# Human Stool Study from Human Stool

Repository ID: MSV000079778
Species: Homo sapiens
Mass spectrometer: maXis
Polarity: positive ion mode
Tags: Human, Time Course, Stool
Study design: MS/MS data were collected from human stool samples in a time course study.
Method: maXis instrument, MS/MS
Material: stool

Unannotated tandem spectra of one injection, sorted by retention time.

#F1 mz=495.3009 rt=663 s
MZ <- c(98.984, 119.087, 136.125, 145.064, 145.106, 155.010, 177.159, 179.975, 185.042, 210.146, 211.029, 221.137, 227.916, 254.911, 302.953, 341.300, 342.688, 493.307)
intensity <- c(36, 11, 9, 9, 11, 100, 9, 9, 10, 11, 9, 11, 9, 9, 9, 13, 9, 9)

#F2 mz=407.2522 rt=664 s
MZ <- c(113.001, 113.022, 123.082, 141.999, 148.111, 151.015, 151.074, 152.080, 169.025, 184.067, 191.104, 191.130, 205.126, 216.147, 218.018, 223.202, 243.105, 351.188)
intensity <- c(24, 12, 18, 12, 12, 17, 100, 19, 40, 20, 17, 12, 17, 17, 12, 13, 13, 12)

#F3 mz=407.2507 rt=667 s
MZ <- c(105.073, 112.998, 121.100, 123.080, 124.084, 147.098, 151.074, 152.076, 153.126, 169.023, 177.087, 189.099, 191.103, 192.106, 205.120, 387.286, 388.280, 405.287)
intensity <- c(4, 15, 3, 10, 6, 3, 100, 22, 3, 16, 4, 3, 9, 8, 6, 3, 3, 4)

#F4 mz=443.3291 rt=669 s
MZ <- c(95.083, 113.007, 125.094, 137.136, 143.083, 149.095, 152.996, 155.013, 165.091, 171.010, 190.084, 196.119, 205.129, 233.134, 313.267, 335.113, 341.179, 443.326)
intensity <- c(9, 9, 10, 14, 11, 19, 10, 10, 28, 11, 10, 10, 10, 9, 19, 12, 15, 100)

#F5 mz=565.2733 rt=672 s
MZ <- c(128.102, 129.056, 145.095, 149.136, 161.127, 189.008, 248.014, 266.170, 301.191, 341.170, 377.299, 477.223, 492.251, 505.253, 506.261, 516.698, 550.251, 565.273)
intensity <- c(2, 2, 2, 2, 2, 3, 2, 2, 2, 2, 2, 5, 3, 3, 4, 2, 2, 100)

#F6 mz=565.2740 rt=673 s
MZ <- c(140.061, 199.892, 227.784, 239.185, 257.134, 261.211, 263.171, 266.176, 318.182, 337.204, 341.172, 461.274, 463.207, 492.238, 505.264, 506.246, 537.242, 565.275)
intensity <- c(2, 2, 2, 2, 2, 2, 2, 2, 4, 2, 4, 2, 3, 2, 3, 6, 2, 100)

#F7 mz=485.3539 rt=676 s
MZ <- c(109.099, 155.006, 156.015, 169.133, 203.182, 214.930, 221.149, 231.166, 241.185, 243.199, 248.190, 299.190, 338.344, 465.255, 482.390, 483.360, 483.395, 485.354)
intensity <- c(5, 6, 4, 4, 4, 5, 4, 7, 4, 4, 4, 5, 5, 5, 8, 7, 10, 100)

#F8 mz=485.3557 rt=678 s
MZ <- c(149.092, 151.070, 155.011, 175.091, 178.121, 195.129, 230.010, 259.912, 267.936, 315.178, 321.266, 338.056, 396.230, 441.346, 466.327, 483.337, 483.374, 485.354)
intensity <- c(6, 5, 6, 6, 6, 5, 6, 6, 7, 5, 6, 6, 6, 5, 5, 6, 7, 100)

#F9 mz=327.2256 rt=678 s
MZ <- c(88.059, 122.102, 131.085, 135.115, 141.063, 142.994, 143.084, 147.118, 174.999, 176.985, 219.211, 245.096, 248.835, 303.185, 304.194, 309.216, 325.210, 327.224)
intensity <- c(7, 7, 7, 7, 7, 7, 7, 7, 6, 7, 6, 7, 7, 10, 6, 7, 19, 100)

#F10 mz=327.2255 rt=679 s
MZ <- c(97.072, 107.088, 117.969, 131.087, 133.102, 137.129, 156.940, 165.160, 170.111, 187.141, 247.095, 258.069, 267.160, 283.129, 285.095, 285.170, 325.206, 327.223)
intensity <- c(9, 10, 11, 10, 9, 11, 9, 9, 10, 10, 9, 12, 9, 11, 10, 17, 14, 100)

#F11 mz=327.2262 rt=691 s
MZ <- c(81.084, 91.054, 121.096, 145.109, 153.128, 153.993, 181.097, 186.114, 191.185, 195.941, 204.064, 205.190, 232.085, 248.155, 296.881, 299.159, 325.219, 327.227)
intensity <- c(9, 9, 10, 8, 9, 8, 9, 10, 8, 9, 9, 8, 9, 11, 9, 9, 10, 100)

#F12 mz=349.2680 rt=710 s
MZ <- c(95.092, 123.080, 127.007, 135.077, 143.010, 159.079, 160.045, 163.075, 170.994, 174.133, 179.139, 229.161, 275.185, 309.214, 311.219, 320.076, 326.172, 349.268)
intensity <- c(17, 15, 15, 17, 15, 16, 16, 17, 28, 14, 19, 20, 16, 23, 15, 14, 17, 100)

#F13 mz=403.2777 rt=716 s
MZ <- c(95.088, 109.101, 127.117, 149.984, 151.150, 154.983, 157.107, 176.993, 182.988, 229.191, 258.114, 262.266, 312.124, 337.199, 344.224, 371.246, 401.267, 403.276)
intensity <- c(13, 11, 11, 11, 11, 11, 12, 11, 12, 11, 11, 13, 12, 13, 12, 13, 17, 100)

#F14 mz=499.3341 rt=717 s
MZ <- c(65.018, 126.130, 155.010, 191.050, 199.140, 215.176, 219.135, 227.206, 229.076, 242.959, 275.172, 342.261, 345.224, 387.362, 443.156, 496.318, 497.348, 499.332)
intensity <- c(8, 8, 18, 8, 8, 8, 8, 9, 8, 8, 8, 8, 9, 8, 8, 8, 10, 100)

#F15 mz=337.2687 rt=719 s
MZ <- c(130.999, 140.987, 150.985, 151.004, 152.997, 153.018, 154.998, 157.013, 167.010, 169.012, 170.994, 174.986, 181.052, 185.008, 189.006, 198.999, 213.039, 337.266)
intensity <- c(48, 35, 45, 36, 36, 90, 81, 38, 46, 84, 88, 50, 41, 100, 57, 34, 34, 55)

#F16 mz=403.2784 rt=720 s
MZ <- c(109.102, 124.118, 125.022, 140.044, 141.091, 171.136, 173.025, 195.007, 195.143, 201.159, 241.049, 330.313, 343.188, 343.259, 371.249, 384.336, 391.772, 403.278)
intensity <- c(4, 4, 6, 5, 4, 9, 4, 4, 5, 4, 4, 4, 4, 6, 9, 4, 4, 100)

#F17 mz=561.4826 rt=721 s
MZ <- c(95.085, 97.101, 109.100, 121.103, 123.117, 163.147, 165.123, 207.176, 245.228, 263.231, 265.216, 279.228, 293.244, 525.463, 543.475, 544.477, 559.397, 561.481)
intensity <- c(42, 32, 34, 37, 29, 35, 27, 26, 26, 42, 28, 44, 33, 26, 58, 35, 37, 100)

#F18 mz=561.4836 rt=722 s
MZ <- c(95.086, 104.107, 107.085, 109.101, 123.116, 133.099, 135.116, 137.130, 161.129, 165.126, 175.149, 245.226, 263.234, 279.227, 525.458, 543.470, 559.389, 561.484)
intensity <- c(36, 34, 36, 64, 27, 30, 34, 29, 50, 31, 30, 35, 49, 50, 40, 42, 41, 100)

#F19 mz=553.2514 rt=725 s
MZ <- c(137.135, 158.067, 188.151, 211.063, 285.296, 295.810, 313.268, 321.122, 337.261, 369.329, 402.192, 419.166, 470.178, 550.255, 551.268, 551.324, 551.353, 553.252)
intensity <- c(12, 12, 16, 11, 12, 13, 15, 13, 24, 19, 12, 12, 12, 18, 25, 12, 18, 100)

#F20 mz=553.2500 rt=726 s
MZ <- c(119.049, 150.098, 217.192, 267.162, 269.138, 284.286, 296.286, 319.131, 369.322, 419.169, 419.231, 465.813, 497.435, 524.269, 533.244, 551.260, 551.377, 553.252)
intensity <- c(7, 7, 8, 7, 8, 8, 7, 7, 9, 11, 8, 7, 7, 8, 8, 16, 9, 100)

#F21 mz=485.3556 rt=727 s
MZ <- c(109.102, 149.133, 161.099, 166.171, 208.108, 219.215, 244.211, 249.975, 256.100, 280.999, 290.258, 321.255, 339.652, 359.285, 363.017, 465.330, 483.338, 485.355)
intensity <- c(10, 7, 5, 5, 5, 6, 5, 5, 6, 5, 5, 6, 5, 5, 6, 5, 14, 100)

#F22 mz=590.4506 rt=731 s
MZ <- c(103.056, 104.108, 124.998, 165.166, 166.091, 179.096, 184.071, 307.019, 308.145, 315.011, 334.155, 338.261, 343.819, 345.245, 347.298, 587.370, 588.426, 590.445)
intensity <- c(29, 56, 39, 27, 27, 27, 39, 27, 29, 27, 42, 27, 29, 25, 25, 25, 65, 100)

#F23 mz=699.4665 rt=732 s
MZ <- c(135.119, 187.143, 189.163, 215.140, 338.284, 339.289, 340.291, 366.287, 403.275, 439.328, 440.336, 449.316, 450.317, 451.316, 467.324, 562.389, 697.432, 699.466)
intensity <- c(15, 16, 16, 14, 100, 32, 16, 12, 31, 32, 14, 74, 23, 14, 57, 15, 17, 26)

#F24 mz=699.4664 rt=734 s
MZ <- c(233.148, 266.285, 338.283, 339.287, 397.304, 439.333, 449.315, 450.314, 451.342, 467.321, 563.397, 581.235, 637.301, 659.283, 659.398, 660.286, 697.443, 699.465)
intensity <- c(13, 11, 52, 14, 10, 17, 29, 11, 9, 12, 9, 9, 13, 100, 9, 27, 10, 12)

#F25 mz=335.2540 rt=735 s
MZ <- c(67.042, 149.026, 149.095, 153.022, 163.108, 165.020, 167.034, 170.994, 171.033, 179.012, 185.004, 189.003, 201.856, 209.012, 219.000, 223.028, 269.107, 335.251)
intensity <- c(13, 16, 11, 17, 11, 17, 17, 12, 14, 18, 23, 31, 14, 10, 11, 11, 17, 100)

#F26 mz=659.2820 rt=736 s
MZ <- c(145.100, 227.143, 241.782, 245.143, 272.026, 279.212, 289.892, 310.254, 321.235, 322.157, 335.252, 337.246, 355.264, 356.260, 391.163, 582.231, 639.304, 659.282)
intensity <- c(3, 3, 3, 5, 3, 3, 3, 3, 4, 3, 5, 6, 4, 5, 4, 3, 6, 100)

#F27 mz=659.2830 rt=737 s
MZ <- c(227.143, 245.153, 303.220, 309.251, 327.226, 335.253, 335.287, 336.267, 337.173, 337.251, 355.256, 356.266, 395.095, 581.239, 582.237, 583.242, 639.318, 659.281)
intensity <- c(5, 5, 4, 5, 5, 10, 7, 6, 4, 8, 4, 5, 4, 5, 6, 7, 5, 100)

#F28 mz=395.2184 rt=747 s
MZ <- c(98.961, 140.001, 156.979, 158.994, 160.988, 167.035, 170.994, 173.009, 174.990, 176.984, 184.984, 185.010, 189.004, 199.001, 199.024, 201.016, 313.165, 331.178)
intensity <- c(24, 25, 43, 71, 26, 26, 73, 75, 100, 36, 53, 65, 70, 25, 35, 25, 49, 34)

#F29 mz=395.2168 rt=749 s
MZ <- c(130.999, 158.994, 160.989, 167.036, 170.995, 173.010, 174.990, 176.983, 184.985, 185.009, 186.979, 187.025, 189.004, 199.001, 199.025, 313.163, 331.176, 349.183)
intensity <- c(43, 72, 35, 32, 58, 78, 100, 43, 32, 40, 26, 33, 71, 29, 32, 50, 39, 27)

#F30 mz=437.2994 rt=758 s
MZ <- c(95.086, 109.101, 113.000, 125.097, 149.133, 155.007, 161.130, 169.026, 185.010, 189.159, 201.168, 203.180, 220.057, 256.199, 266.102, 333.015, 333.178, 427.716)
intensity <- c(9, 14, 100, 10, 15, 10, 14, 58, 14, 11, 15, 10, 12, 11, 15, 10, 13, 10)

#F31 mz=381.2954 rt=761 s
MZ <- c(131.000, 142.999, 153.021, 155.013, 167.036, 170.994, 172.991, 174.989, 176.986, 181.051, 184.983, 185.010, 187.003, 189.003, 190.999, 199.002, 199.024, 203.016)
intensity <- c(42, 40, 35, 26, 36, 72, 26, 57, 32, 44, 33, 100, 35, 97, 31, 41, 80, 38)

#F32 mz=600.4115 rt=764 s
MZ <- c(115.086, 133.099, 163.110, 165.091, 181.121, 190.133, 203.144, 221.151, 234.157, 299.198, 313.215, 340.236, 351.296, 352.237, 369.308, 427.280, 440.286, 520.355)
intensity <- c(50, 22, 22, 46, 24, 23, 20, 100, 21, 22, 23, 74, 27, 27, 34, 27, 27, 27)

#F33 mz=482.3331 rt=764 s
MZ <- c(165.022, 256.931, 257.946, 264.943, 266.957, 270.955, 280.270, 300.979, 316.962, 316.996, 319.258, 320.986, 328.003, 340.006, 355.996, 362.005, 381.033, 482.334)
intensity <- c(16, 13, 13, 13, 17, 12, 13, 18, 12, 12, 41, 13, 12, 13, 14, 13, 24, 100)

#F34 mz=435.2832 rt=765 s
MZ <- c(113.000, 131.087, 133.107, 137.058, 141.127, 151.076, 152.079, 164.084, 169.024, 170.023, 175.074, 191.102, 205.123, 345.225, 413.197, 414.347, 415.352, 433.261)
intensity <- c(87, 15, 16, 12, 11, 100, 29, 15, 94, 19, 20, 29, 14, 15, 11, 50, 28, 12)

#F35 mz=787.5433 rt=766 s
MZ <- c(174.086, 184.071, 194.891, 299.130, 351.243, 356.264, 374.249, 395.253, 396.253, 415.292, 426.270, 433.287, 505.309, 507.157, 524.512, 525.501, 785.565, 787.543)
intensity <- c(3, 12, 3, 3, 3, 5, 3, 6, 5, 4, 3, 3, 9, 4, 3, 5, 7, 100)

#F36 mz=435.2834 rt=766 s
MZ <- c(113.000, 137.129, 150.070, 151.075, 152.078, 153.060, 153.094, 164.080, 169.024, 170.029, 190.995, 191.105, 191.176, 201.171, 414.347, 415.348, 433.270, 433.312)
intensity <- c(100, 14, 18, 69, 17, 21, 16, 15, 81, 12, 14, 20, 14, 17, 59, 36, 25, 12)

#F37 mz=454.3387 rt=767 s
MZ <- c(94.990, 99.921, 113.000, 123.121, 137.062, 165.091, 169.025, 173.052, 186.028, 187.037, 193.125, 207.063, 215.179, 286.922, 305.280, 341.302, 342.296, 454.340)
intensity <- c(8, 8, 50, 12, 9, 14, 48, 17, 9, 9, 8, 8, 8, 8, 14, 40, 14, 100)

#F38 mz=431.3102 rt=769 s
MZ <- c(113.000, 150.067, 151.074, 152.081, 164.082, 165.091, 166.094, 169.026, 171.114, 186.796, 189.086, 191.105, 205.122, 370.766, 414.347, 415.346, 429.296, 431.308)
intensity <- c(16, 26, 100, 20, 12, 11, 22, 32, 17, 12, 13, 47, 11, 12, 49, 25, 12, 78)

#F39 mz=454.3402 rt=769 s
MZ <- c(95.085, 102.090, 110.104, 113.001, 139.148, 169.025, 171.008, 172.053, 177.092, 301.144, 339.283, 341.301, 341.351, 342.305, 343.304, 371.743, 452.363, 454.336)
intensity <- c(21, 14, 12, 60, 13, 100, 11, 14, 12, 11, 11, 89, 17, 27, 17, 11, 15, 65)

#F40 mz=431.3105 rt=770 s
MZ <- c(120.079, 150.066, 151.075, 152.078, 165.090, 169.025, 177.091, 188.108, 191.107, 203.098, 205.122, 216.132, 217.120, 375.200, 414.343, 414.424, 415.346, 431.309)
intensity <- c(20, 34, 100, 37, 31, 36, 14, 22, 42, 14, 20, 20, 17, 20, 72, 17, 18, 44)

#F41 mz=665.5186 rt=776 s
MZ <- c(211.148, 225.135, 294.275, 298.274, 301.192, 312.286, 327.218, 367.240, 463.356, 494.495, 506.495, 523.637, 524.498, 524.569, 525.503, 526.504, 662.446, 663.453)
intensity <- c(6, 6, 10, 11, 6, 17, 6, 6, 7, 6, 11, 6, 100, 7, 38, 23, 7, 14)

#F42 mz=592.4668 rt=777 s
MZ <- c(104.107, 105.111, 119.088, 124.999, 171.105, 181.017, 184.070, 193.993, 235.106, 305.340, 309.235, 316.193, 326.995, 425.245, 573.364, 589.426, 590.457, 592.462)
intensity <- c(95, 30, 24, 23, 15, 15, 100, 16, 15, 15, 15, 21, 14, 16, 15, 15, 16, 63)

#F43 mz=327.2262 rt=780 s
MZ <- c(107.088, 119.086, 152.966, 172.002, 210.878, 215.878, 217.880, 220.871, 222.861, 228.890, 230.886, 238.878, 241.880, 243.882, 245.215, 261.898, 325.219, 327.227)
intensity <- c(10, 9, 8, 9, 17, 14, 13, 11, 14, 14, 10, 11, 9, 15, 8, 18, 12, 100)

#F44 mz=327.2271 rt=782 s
MZ <- c(115.965, 116.976, 155.081, 164.821, 181.020, 210.882, 212.877, 215.021, 215.887, 220.872, 230.876, 233.898, 241.155, 241.867, 246.896, 261.889, 325.214, 327.228)
intensity <- c(29, 23, 13, 12, 11, 24, 13, 13, 15, 12, 22, 25, 13, 19, 12, 18, 16, 100)

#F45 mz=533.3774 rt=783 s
MZ <- c(165.128, 195.102, 196.131, 199.890, 233.081, 301.220, 312.203, 389.306, 390.300, 407.310, 408.172, 408.316, 463.287, 507.310, 520.240, 530.501, 531.376, 533.376)
intensity <- c(6, 9, 5, 5, 6, 5, 6, 7, 6, 100, 6, 22, 7, 5, 8, 5, 20, 31)

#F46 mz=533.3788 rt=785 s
MZ <- c(107.084, 147.121, 149.129, 155.014, 168.917, 173.170, 186.932, 262.976, 303.287, 359.207, 389.295, 407.310, 408.316, 409.328, 410.319, 456.892, 531.391, 533.377)
intensity <- c(6, 7, 6, 8, 6, 7, 7, 6, 6, 7, 10, 100, 36, 10, 6, 7, 7, 39)

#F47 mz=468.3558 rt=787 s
MZ <- c(52.020, 151.102, 173.101, 175.161, 177.119, 186.065, 205.194, 213.093, 253.898, 271.148, 294.319, 305.278, 341.303, 342.307, 353.115, 356.417, 465.266, 468.350)
intensity <- c(16, 16, 15, 16, 19, 22, 16, 17, 17, 16, 19, 27, 28, 23, 16, 20, 16, 100)

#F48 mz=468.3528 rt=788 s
MZ <- c(112.999, 146.959, 154.967, 165.089, 168.037, 169.027, 184.956, 186.104, 189.013, 203.013, 211.148, 214.028, 270.278, 324.695, 341.303, 387.712, 466.530, 468.353)
intensity <- c(25, 12, 11, 20, 18, 24, 13, 13, 12, 17, 14, 12, 11, 14, 16, 13, 11, 100)

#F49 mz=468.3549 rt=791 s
MZ <- c(121.103, 121.962, 165.087, 169.025, 172.000, 173.020, 176.980, 185.075, 186.064, 187.072, 221.073, 305.281, 306.282, 341.302, 342.196, 368.351, 423.153, 468.352)
intensity <- c(5, 5, 7, 8, 8, 7, 5, 6, 17, 7, 5, 22, 6, 9, 6, 7, 5, 100)

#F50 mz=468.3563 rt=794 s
MZ <- c(158.987, 160.075, 169.025, 184.889, 186.068, 187.031, 191.000, 191.020, 200.995, 204.075, 227.020, 297.136, 305.279, 341.299, 345.190, 361.200, 465.363, 468.354)
intensity <- c(11, 34, 20, 16, 17, 12, 26, 14, 12, 15, 11, 11, 20, 28, 17, 11, 14, 100)

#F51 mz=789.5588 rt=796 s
MZ <- c(133.086, 136.120, 163.146, 184.073, 209.139, 264.266, 327.225, 357.279, 358.278, 359.282, 397.266, 398.266, 415.278, 480.550, 499.354, 678.576, 787.550, 789.560)
intensity <- c(2, 2, 2, 3, 2, 3, 2, 3, 5, 2, 7, 2, 5, 2, 2, 2, 5, 100)

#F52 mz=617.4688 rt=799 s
MZ <- c(109.066, 109.103, 138.053, 186.073, 221.135, 264.267, 265.272, 321.233, 335.208, 336.231, 337.232, 338.228, 339.245, 451.274, 484.068, 555.362, 615.455, 617.470)
intensity <- c(9, 13, 10, 9, 11, 19, 11, 11, 13, 14, 48, 9, 9, 13, 10, 23, 67, 100)

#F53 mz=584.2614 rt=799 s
MZ <- c(133.100, 145.102, 157.100, 159.116, 160.087, 185.131, 211.088, 237.159, 271.105, 286.130, 287.133, 288.145, 297.120, 299.137, 300.141, 301.153, 504.360, 584.262)
intensity <- c(3, 5, 3, 3, 8, 3, 3, 3, 8, 34, 6, 8, 5, 100, 24, 19, 3, 4)

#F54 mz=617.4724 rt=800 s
MZ <- c(100.050, 126.046, 138.053, 164.125, 186.081, 204.088, 237.242, 238.127, 252.267, 264.266, 265.269, 283.289, 337.231, 338.236, 339.251, 451.281, 615.458, 617.469)
intensity <- c(15, 16, 71, 15, 16, 18, 16, 14, 20, 55, 27, 19, 68, 18, 21, 22, 89, 100)

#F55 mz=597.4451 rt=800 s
MZ <- c(93.075, 151.072, 209.132, 213.125, 217.151, 219.137, 221.152, 225.159, 279.232, 311.295, 318.211, 318.277, 525.477, 559.471, 595.373, 595.433, 595.508, 597.447)
intensity <- c(16, 24, 16, 16, 20, 20, 20, 18, 20, 30, 26, 18, 16, 17, 26, 31, 23, 100)

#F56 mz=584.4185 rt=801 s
MZ <- c(119.086, 133.101, 160.087, 171.115, 197.129, 211.083, 221.154, 286.130, 286.193, 287.133, 288.143, 297.124, 299.137, 299.192, 300.140, 301.152, 504.359, 511.241)
intensity <- c(7, 6, 15, 5, 7, 7, 7, 30, 6, 6, 6, 7, 100, 6, 16, 21, 5, 6)

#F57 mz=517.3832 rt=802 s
MZ <- c(106.079, 139.057, 151.050, 160.074, 190.101, 215.173, 223.049, 305.086, 307.107, 334.173, 356.318, 389.291, 399.300, 460.395, 471.347, 475.305, 498.422, 517.383)
intensity <- c(7, 7, 7, 9, 8, 7, 6, 6, 7, 7, 6, 7, 7, 7, 8, 11, 7, 100)

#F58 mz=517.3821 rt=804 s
MZ <- c(96.085, 139.036, 149.057, 160.076, 174.065, 175.074, 198.986, 234.942, 265.953, 283.110, 324.069, 332.305, 362.188, 373.366, 402.345, 515.338, 515.385, 517.382)
intensity <- c(13, 12, 12, 12, 16, 12, 13, 11, 12, 12, 14, 11, 20, 13, 11, 24, 14, 100)

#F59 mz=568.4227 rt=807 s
MZ <- c(105.071, 119.085, 133.101, 145.101, 147.116, 157.102, 159.116, 169.102, 171.116, 173.133, 175.147, 185.131, 199.147, 209.130, 211.146, 212.154, 338.259, 568.425)
intensity <- c(38, 61, 48, 100, 53, 47, 69, 39, 45, 44, 51, 48, 48, 65, 41, 43, 48, 46)

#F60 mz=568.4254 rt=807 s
MZ <- c(107.086, 119.085, 131.086, 133.102, 143.085, 145.101, 157.101, 159.117, 171.116, 173.131, 175.147, 183.117, 185.131, 187.146, 195.115, 197.132, 198.137, 209.131)
intensity <- c(38, 53, 41, 62, 68, 100, 87, 58, 59, 56, 50, 55, 58, 46, 44, 54, 39, 40)
